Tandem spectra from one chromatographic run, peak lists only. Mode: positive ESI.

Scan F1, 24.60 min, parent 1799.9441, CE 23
322.816   835; 479.745   835; 628.865   771; 645.663   914; 793.185   817; 926.765   960; 1009.754   1000; 1354.371   790; 1684.187   954

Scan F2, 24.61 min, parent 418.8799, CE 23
78.991   900; 84.057   767; 109.849   944; 115.931   1000; 125.828   869; 143.138   976; 151.066   915

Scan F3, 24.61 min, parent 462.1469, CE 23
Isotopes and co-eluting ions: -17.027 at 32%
69.940   570; 128.946   583; 202.090   1000; 374.958   719; 399.084   621

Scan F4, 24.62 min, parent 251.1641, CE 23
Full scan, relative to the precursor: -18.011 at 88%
135.080   463; 251.164   1000

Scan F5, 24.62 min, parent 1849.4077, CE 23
174.017   586; 188.961   581; 196.351   466; 202.089   1000; 282.179   524; 303.340   553; 356.018   475; 624.090   635; 1001.641   528; 1114.811   684

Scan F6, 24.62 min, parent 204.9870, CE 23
62.992   84; 88.978   169; 102.092   112; 204.987   1000

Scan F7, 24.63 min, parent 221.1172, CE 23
51.923   43; 90.977   226; 116.021   44; 138.993   48; 165.054   43; 221.117   1000

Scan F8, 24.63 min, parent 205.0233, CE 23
47.039   80; 88.978   84; 203.085   382; 205.023   1000

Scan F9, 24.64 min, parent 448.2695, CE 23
67.031   314; 210.253   320; 228.966   1000; 239.098   299

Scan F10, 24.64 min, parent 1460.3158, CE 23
315.135   993; 353.747   885; 624.062   957; 986.086   1000

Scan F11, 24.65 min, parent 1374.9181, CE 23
143.183   453; 202.089   1000; 692.824   617; 945.536   500

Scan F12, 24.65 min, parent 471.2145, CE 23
69.884   171; 84.933   185; 92.031   167; 98.957   158; 122.839   170; 198.166   188; 338.186   170; 345.779   173; 449.443   179; 451.489   213; 466.043   164; 471.213   1000

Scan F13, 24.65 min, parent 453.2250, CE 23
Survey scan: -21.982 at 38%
56.029   297; 58.897   276; 84.868   269; 86.865   296; 92.950   300; 121.160   295; 190.105   295; 196.987   267; 228.259   284; 453.225   1000

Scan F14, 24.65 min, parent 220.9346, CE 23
66.027   134; 90.977   1000; 109.107   136; 140.102   146; 165.069   147; 173.923   144

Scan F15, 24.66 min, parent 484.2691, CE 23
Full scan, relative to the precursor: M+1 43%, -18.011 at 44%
54.969   282; 73.068   280; 73.962   260; 83.057   366; 88.877   275; 120.072   276; 202.090   537; 280.777   267; 454.775   275; 484.274   1000

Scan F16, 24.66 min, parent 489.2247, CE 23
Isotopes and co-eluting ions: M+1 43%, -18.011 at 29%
61.916   46; 82.948   62; 186.190   57; 201.767   61; 235.094   52; 489.226   1000

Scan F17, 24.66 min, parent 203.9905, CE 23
56.057   129; 80.905   152; 144.119   147; 165.197   131; 177.866   126; 203.990   1000

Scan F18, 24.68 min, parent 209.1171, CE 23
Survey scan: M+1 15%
135.080   645; 209.117   1000

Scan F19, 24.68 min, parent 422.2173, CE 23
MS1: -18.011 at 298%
54.936   332; 62.941   333; 79.039   322; 193.950   357; 228.958   657; 228.973   1000; 271.011   355; 283.813   398; 366.775   331

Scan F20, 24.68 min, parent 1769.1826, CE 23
157.336   602; 161.885   643; 162.177   580; 184.630   607; 192.937   657; 202.089   1000; 217.974   559; 322.598   716; 336.587   567; 356.876   602; 414.715   768; 859.906   735; 1002.957   709; 1702.784   787

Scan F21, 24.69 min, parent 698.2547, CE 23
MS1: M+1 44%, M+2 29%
98.078   521; 110.078   450; 142.088   527; 202.090   1000; 204.986   548; 221.085   588; 228.968   706; 261.262   482; 265.970   501; 278.831   547; 293.083   531; 294.870   627; 345.700   462; 363.703   488; 506.257   526; 531.481   483; 588.759   512; 591.988   538; 661.590   551

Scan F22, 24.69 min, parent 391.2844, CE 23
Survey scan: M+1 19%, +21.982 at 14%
67.206   193; 69.239   237; 72.842   184; 109.374   174; 127.535   186; 155.487   187; 194.819   216; 203.085   1000; 287.422   220

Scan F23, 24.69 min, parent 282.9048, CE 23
92.908   192; 98.860   203; 172.128   206; 203.085   1000

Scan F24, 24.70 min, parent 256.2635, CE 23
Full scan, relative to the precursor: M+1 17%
68.883   7; 256.263   1000

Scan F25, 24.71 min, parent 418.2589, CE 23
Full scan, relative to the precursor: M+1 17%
50.983   907; 59.831   937; 63.176   974; 66.813   874; 74.492   961; 79.703   773; 87.804   964; 129.704   863; 143.614   940; 154.377   878; 185.390   906; 190.111   1000

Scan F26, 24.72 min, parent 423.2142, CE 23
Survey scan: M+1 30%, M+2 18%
54.011   53; 171.806   59; 423.214   1000

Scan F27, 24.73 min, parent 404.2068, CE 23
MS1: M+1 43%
55.724   775; 57.267   867; 68.881   812; 70.616   788; 74.220   840; 78.630   808; 97.613   762; 117.662   763; 126.492   822; 231.354   828; 241.011   772; 354.028   1000; 359.518   836

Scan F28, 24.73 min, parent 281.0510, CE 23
72.037   364; 94.004   352; 227.740   358; 281.051   1000

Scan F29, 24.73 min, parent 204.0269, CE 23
54.009   101; 202.090   185; 204.027   1000

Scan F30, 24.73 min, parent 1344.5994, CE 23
202.089   1000; 315.245   580; 851.854   747; 1231.133   660

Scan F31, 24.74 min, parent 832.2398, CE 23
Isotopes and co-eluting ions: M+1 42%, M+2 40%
104.931   79; 116.916   76; 120.158   78; 202.089   130; 228.969   104; 239.094   115; 244.813   71; 281.052   104; 299.063   306; 321.234   78; 355.070   1000; 415.039   100; 429.088   184; 445.098   77; 454.865   95; 503.109   101; 690.997   92; 703.843   85

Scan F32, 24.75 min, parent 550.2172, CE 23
63.057   498; 181.147   509; 202.090   1000; 345.217   550; 540.131   558

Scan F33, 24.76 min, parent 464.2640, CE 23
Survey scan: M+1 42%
60.567   276; 88.978   309; 106.304   268; 108.906   277; 183.634   287; 225.325   263; 228.969   1000; 244.535   337; 280.538   318

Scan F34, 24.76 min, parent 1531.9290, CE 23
151.690   123; 160.395   137; 174.623   128; 178.673   145; 202.078   1000; 244.956   131; 305.456   127; 911.766   155

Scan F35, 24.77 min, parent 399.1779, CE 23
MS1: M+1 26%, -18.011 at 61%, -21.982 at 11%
115.127   20; 124.855   19; 202.078   124; 203.082   26; 221.260   24; 228.968   28; 300.003   22; 332.375   20; 399.178   1000

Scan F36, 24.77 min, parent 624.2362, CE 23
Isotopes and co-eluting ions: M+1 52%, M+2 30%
104.116   150; 202.078   1000; 223.916   135; 340.767   128; 467.287   158; 598.125   146

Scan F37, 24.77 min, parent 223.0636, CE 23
86.910   129; 107.116   106; 144.830   99; 192.122   110; 202.077   663; 223.064   1000

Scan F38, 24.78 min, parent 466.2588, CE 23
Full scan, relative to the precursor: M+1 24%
202.078   1000; 203.081   170; 228.959   388; 228.974   392

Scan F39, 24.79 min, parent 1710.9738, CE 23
164.857   196; 202.078   1000; 264.593   179; 281.053   190; 302.080   188; 318.050   170; 423.053   188; 676.756   206; 761.410   207; 862.685   202; 919.684   193; 958.820   197; 1220.449   205

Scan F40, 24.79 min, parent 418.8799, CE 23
60.470   171; 73.516   156; 118.195   166; 132.337   154; 168.311   154; 168.731   172; 185.659   147; 202.078   1000; 202.819   185; 231.578   135; 308.497   142; 396.146   163

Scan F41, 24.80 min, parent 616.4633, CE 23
86.035   186; 105.028   183; 133.086   191; 202.078   1000; 304.145   147; 387.887   157

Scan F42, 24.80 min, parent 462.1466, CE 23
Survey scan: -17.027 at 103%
50.900   180; 144.965   205; 176.900   184; 202.078   1000; 238.957   197; 314.126   180

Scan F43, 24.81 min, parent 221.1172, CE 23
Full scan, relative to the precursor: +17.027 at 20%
55.004   58; 90.977   220; 181.099   53; 221.117   1000

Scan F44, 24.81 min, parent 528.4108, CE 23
73.917   170; 228.966   1000; 310.744   187; 497.491   171; 519.981   239

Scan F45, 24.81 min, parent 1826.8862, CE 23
193.503   578; 198.445   669; 200.947   599; 202.089   1000; 230.231   568; 318.465   601; 382.990   540; 711.699   582; 1471.760   642; 1735.905   658

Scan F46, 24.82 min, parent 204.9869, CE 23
81.880   134; 88.978   250; 167.913   128; 204.987   1000

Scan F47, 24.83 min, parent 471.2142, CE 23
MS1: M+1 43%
228.965   649; 228.978   169; 266.146   144; 457.760   151; 471.212   1000

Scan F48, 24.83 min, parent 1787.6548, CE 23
202.089   1000; 320.740   643; 681.136   758; 693.998   720; 760.818   661; 1144.746   742; 1327.135   686; 1421.138   603; 1511.716   728

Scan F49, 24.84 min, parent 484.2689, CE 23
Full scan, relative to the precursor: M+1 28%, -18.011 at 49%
73.402   347; 75.779   345; 117.165   296; 117.575   289; 127.115   313; 176.389   406; 484.275   1000

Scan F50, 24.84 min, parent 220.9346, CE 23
90.977   1000; 122.030   195; 202.089   255

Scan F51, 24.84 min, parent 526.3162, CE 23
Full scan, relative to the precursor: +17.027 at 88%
105.131   726; 168.107   1000; 319.931   696; 408.871   728

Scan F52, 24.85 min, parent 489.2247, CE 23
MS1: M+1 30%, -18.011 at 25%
57.048   54; 66.091   48; 86.944   59; 88.978   53; 103.097   51; 228.971   62; 489.224   1000

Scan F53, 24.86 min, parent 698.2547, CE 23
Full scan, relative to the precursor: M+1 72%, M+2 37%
80.948   1000; 104.029   442; 145.014   426; 158.812   480; 162.923   389; 239.095   642; 297.370   480

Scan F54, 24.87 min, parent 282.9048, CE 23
154.083   492; 168.103   494; 198.027   544; 202.090   1000; 220.212   677

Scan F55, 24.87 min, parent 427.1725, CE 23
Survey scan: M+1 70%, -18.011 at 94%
56.057   161; 87.899   146; 98.036   156; 123.853   143; 236.905   148; 261.041   149; 427.172   1000

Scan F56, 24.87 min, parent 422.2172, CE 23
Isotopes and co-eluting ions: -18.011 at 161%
73.837   865; 75.492   800; 154.432   833; 170.555   942; 223.550   1000; 257.076   891; 396.008   997

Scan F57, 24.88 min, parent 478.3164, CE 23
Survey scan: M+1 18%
52.959   810; 64.899   833; 66.901   755; 184.930   861; 195.978   1000; 225.038   792; 228.970   901; 287.177   969; 300.157   904; 352.902   854

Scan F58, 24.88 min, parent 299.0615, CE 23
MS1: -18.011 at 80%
98.099   563; 169.883   513; 202.090   1000; 225.128   897; 257.966   568; 299.063   739

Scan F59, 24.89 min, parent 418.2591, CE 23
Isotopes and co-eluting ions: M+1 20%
78.653   893; 82.310   883; 108.237   916; 129.749   921; 180.570   992; 180.977   1000; 194.351   920; 273.660   925; 301.492   947

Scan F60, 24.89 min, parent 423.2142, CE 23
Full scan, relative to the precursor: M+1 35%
88.978   81; 109.282   52; 130.369   51; 175.023   56; 233.453   49; 264.403   46; 423.214   1000

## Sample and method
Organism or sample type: Homo sapiens
Acquired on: Thermo Orbitrap Exploris 240
Material: cultured fibroblast cells
Time: 72 hours post infection
Treatment: HCMV infection (TB40/E-GFP)
Strain: HFF-hTERT fibroblasts
Run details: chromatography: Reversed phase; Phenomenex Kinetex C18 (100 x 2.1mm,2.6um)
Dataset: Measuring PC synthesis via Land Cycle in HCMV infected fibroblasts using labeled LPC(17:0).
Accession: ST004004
